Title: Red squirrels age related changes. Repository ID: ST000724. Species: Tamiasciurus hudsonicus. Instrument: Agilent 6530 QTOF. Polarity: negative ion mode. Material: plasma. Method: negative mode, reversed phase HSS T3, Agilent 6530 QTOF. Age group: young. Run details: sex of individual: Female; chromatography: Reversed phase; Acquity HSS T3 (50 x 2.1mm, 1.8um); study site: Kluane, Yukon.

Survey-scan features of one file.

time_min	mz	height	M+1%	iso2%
17.50	247.086	2.3e3	-	-
17.50	567.246	1.8e3	-	-
17.50	134.864	1.5e3	-	-
17.54	489.286	1.5e3	-	-
17.56	333.207	2.7e3	27	-
17.57	134.892	1.7e3	-	-
17.58	361.165	1.5e3	-	-
17.60	146.939	1.2e3	-	-
17.62	388.270	2.0e3	-	-
17.64	397.151	6.0e3	30	-
17.64	537.270	1.7e3	-	-
17.67	215.164	1.2e3	-	-
17.68	541.338	2.0e3	38	-
17.69	247.083	1.5e3	-	-
17.70	259.191	1.3e3	-	-
17.70	215.166	1.2e3	-	-
17.72	201.148	1.3e3	-	-
17.73	201.151	1.4e3	-	-
17.75	495.260	2.3e3	46	-
17.75	134.864	1.4e3	-	-
17.77	207.933	1.2e3	-	-
17.77	309.171	3.6e3	17	-
17.79	249.149	5.6e3	17	-
17.80	242.946	2.0e3	-	-
17.80	414.234	1.4e3	-	-
17.81	331.190	1.7e3	-	-
17.81	409.187	1.3e3	-	-
17.82	248.959	1.2e3	-	-
17.82	331.195	1.5e3	-	-
17.83	351.218	1.9e3	27	-
17.84	293.175	5.1e3	20	-
17.85	207.931	1.2e3	-	-
17.86	491.301	4.5e3	36	-
17.87	333.207	4.8e3	25	-
17.92	329.233	2.1e3	-	-
17.92	567.247	2.0e3	39	-
17.92	495.261	2.3e3	-	-
17.92	395.192	2.2e3	29	-
17.94	146.940	1.3e3	-	-
17.95	559.220	5.6e3	31	10
17.95	594.306	1.4e3	-	-
17.96	134.892	2.2e3	-	-
17.96	249.148	1.5e3	-	-
17.97	342.209	1.8e3	-	-
17.98	349.203	1.6e3	29	-
17.98	247.131	1.3e3	-	-
17.99	627.375	2.8e3	38	-
18.00	248.961	1.6e3	-	-
18.02	551.323	5.1e3	38	-
18.02	247.081	1.3e3	-	-
18.03	531.310	4.1e3	33	35
18.03	267.848	1.3e3	-	-
18.05	407.173	1.4e3	-	-
18.07	537.268	1.8e3	37	-
18.07	399.169	1.2e3	30	-
18.07	350.104	2.2e3	27	-
18.07	134.864	1.7e3	-	-
18.09	594.305	1.6e3	34	-
18.10	215.163	1.5e3	-	-
18.11	525.342	2.3e3	30	-
18.12	327.216	1.4e3	30	-
18.12	215.165	1.2e3	-	-
18.13	243.160	4.7e3	15	-
18.13	259.191	1.8e3	-	-
18.16	257.175	2.5e3	-	-
18.17	329.234	1.7e3	-	-
18.19	371.188	2.1e3	-	-
18.19	309.172	1.2e3	-	-
18.21	201.149	1.3e3	-	-
18.22	164.927	2.2e3	-	-
18.23	247.082	1.5e3	-	-
18.24	265.855	1.4e3	-	-
18.25	331.192	5.1e3	25	-
18.29	339.103	6.1e3	24	-
18.29	213.149	5.5e3	14	-
18.29	401.195	1.5e3	-	-
18.30	361.187	1.3e3	-	-
18.31	288.620	2.0e3	-	-
18.32	285.126	7.2e3	19	-
18.34	335.221	2.6e3	33	-
18.34	209.834	1.8e3	-	-
18.35	375.186	1.3e3	-	-
18.36	381.228	1.7e3	27	-
18.37	541.338	6.0e3	33	9
18.37	692.318	1.2e3	-	-
18.37	531.308	2.0e3	36	49
18.37	146.936	1.4e3	-	-
18.38	671.292	2.2e3	38	16
18.38	325.201	1.4e3	-	-
18.40	690.317	7.4e3	-	-
18.40	242.946	1.7e3	-	-
18.41	134.888	1.9e3	-	-
18.45	271.835	2.0e3	-	-
18.45	134.864	1.5e3	-	-
18.47	207.836	4.9e3	-	-
18.47	242.952	1.3e3	-	-
18.48	205.839	5.3e3	-	-
18.48	691.320	3.0e3	-	-
18.49	233.861	2.1e3	-	-
18.49	281.864	1.3e3	-	-
18.51	201.889	2.1e3	-	-
18.51	477.251	1.7e3	31	-
18.51	267.848	1.6e3	-	-
18.51	125.873	1.5e3	-	-
18.52	219.848	2.3e3	-	-
18.52	265.852	2.2e3	-	-
18.52	217.865	1.9e3	-	-
18.52	640.228	1.9e3	30	43
18.53	650.260	4.5e3	-	-
18.53	255.822	3.5e3	-	-
18.53	644.243	3.2e3	43	-
18.53	491.197	2.1e3	38	-
18.53	614.210	1.6e3	-	-
18.53	203.885	1.5e3	-	-
18.53	317.964	1.4e3	-	-
18.53	319.961	1.3e3	-	-
18.53	651.274	1.3e3	-	-
18.53	170.870	1.2e3	-	-
18.53	481.167	1.2e3	-	-
18.54	572.243	6.8e3	32	43
18.55	561.234	2.7e3	35	10
18.56	333.207	7.0e3	26	-
18.57	164.836	2.0e3	-	-
18.57	136.891	1.4e3	-	-
18.57	259.816	1.2e3	-	-
18.57	195.812	2.2e3	-	-
18.58	160.842	6.1e3	-	-
18.58	162.839	6.0e3	-	-
18.58	950.494	3.8e3	60	28
18.58	565.161	2.8e3	-	-
18.58	197.808	2.2e3	-	-
18.58	596.046	1.4e3	-	-
18.59	535.127	5.2e3	38	19
18.59	893.393	4.4e3	56	21
18.59	560.070	1.7e3	-	-
18.59	449.174	1.7e3	38	54
18.59	562.066	1.6e3	-	-
18.59	561.142	1.4e3	-	-
18.59	598.047	1.2e3	-	-
18.60	493.162	5.0e3	30	46
18.60	459.202	3.9e3	37	-
18.60	571.178	3.0e3	-	-
18.60	457.188	2.2e3	32	-
18.61	134.893	2.5e3	-	-
18.61	957.970	1.4e3	-	-
18.62	229.180	1.3e3	-	-
18.63	369.172	1.7e3	28	-
18.64	361.187	4.1e3	-	-
18.64	279.866	1.8e3	-	-
18.66	221.843	1.6e3	-	-
18.66	187.874	1.3e3	-	-
18.67	651.336	3.6e3	41	-
18.67	215.869	2.5e3	-	-
18.67	235.858	1.5e3	-	-
18.67	311.222	1.2e3	-	-
18.67	242.948	1.5e3	-	-
18.67	317.212	1.4e3	-	-
18.68	215.165	7.1e3	16	-
18.68	267.850	1.3e3	-	-
18.69	551.249	1.3e3	42	-
18.70	313.236	1.4e3	-	-
18.71	519.262	3.5e3	39	-
18.71	269.839	2.0e3	-	-
18.71	246.077	1.5e3	-	-
18.71	566.243	1.3e3	41	-
18.72	496.235	5.1e3	36	-
18.72	564.238	2.9e3	-	-
18.72	528.260	2.0e3	34	-
18.72	565.252	1.5e3	-	-
18.73	463.145	1.7e3	45	-
18.76	475.285	3.0e3	-	-
18.76	433.191	1.4e3	-	-
18.77	541.339	6.0e3	32	7
18.77	504.251	2.1e3	40	55
18.77	321.078	1.5e3	-	-
18.78	468.275	3.9e3	35	-
18.78	333.194	3.2e3	22	-
18.78	531.309	2.4e3	33	-
18.78	146.936	1.4e3	-	-
18.79	673.309	1.5e3	-	-
18.83	497.274	2.6e3	29	-
18.83	267.846	1.2e3	-	-
18.85	327.217	1.6e3	23	-
18.85	343.248	1.2e3	36	-
18.87	333.207	4.4e3	-	-
18.87	475.287	3.6e3	30	15
18.87	411.204	2.8e3	24	-
18.88	351.217	1.6e3	36	-
18.88	279.867	1.5e3	-	-
18.89	246.074	1.5e3	-	-
18.90	134.864	1.4e3	-	-
18.91	134.893	2.4e3	-	-
18.93	635.342	1.5e3	-	-
18.94	635.346	1.6e3	48	-
18.95	213.150	1.5e3	-	-
18.95	311.222	1.2e3	-	-
18.97	331.248	3.0e3	24	-
18.99	578.355	4.6e3	33	-
18.99	267.849	1.3e3	-	-
19.01	329.233	1.9e3	-	-
